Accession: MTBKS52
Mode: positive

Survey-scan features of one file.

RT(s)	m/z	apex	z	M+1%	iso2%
47	526.723	3.5e2	-	-	-
47	528.718	1.7e2	-	-	-
47	542.694	7.5e2	-	-	-
47	208.881	5.6e2	-	-	-
47	632.604	3.4e2	-	-	-
47	274.864	3.3e2	-	-	-
47	460.740	3.0e2	-	-	-
47	296.797	2.5e2	-	-	-
47	634.606	2.3e2	-	-	-
47	548.655	2.0e2	-	-	-
47	700.585	1.9e2	-	-	-
47	616.630	1.8e2	-	-	-
47	802.507	1.1e2	-	-	-
48	290.834	2.8e3	-	-	-
48	122.925	1.0e3	-	-	-
48	292.835	9.3e2	-	-	-
48	544.693	3.6e2	-	-	-
48	124.926	2.2e2	-	-	-
48	546.687	1.1e2	-	-	-
50	185.030	1.1e3	-	-	-
50	222.025	1.6e2	-	-	-
50	171.017	1.2e2	-	-	-
50	105.116	1.1e2	-	-	-
50	166.915	8.7e1	-	-	-
50	258.104	1.3e2	-	-	-
50	184.072	1.3e2	-	-	-
51	130.046	6.4e2	-	-	-
51	147.076	4.9e2	-	-	-
51	174.893	1.7e2	-	-	-
51	310.814	1.1e2	-	-	-
51	148.058	6.5e2	-	-	-
51	102.060	1.8e2	-	-	-
52	104.074	1.9e2	-	-	-
53	219.023	1.9e2	-	-	-
53	455.087	1.0e3	1	17	15
54	293.050	9.5e2	-	-	-
54	138.055	3.0e2	-	-	-
55	490.147	5.0e2	-	-	-
55	116.073	4.2e2	-	-	-
55	263.008	3.6e2	-	-	-
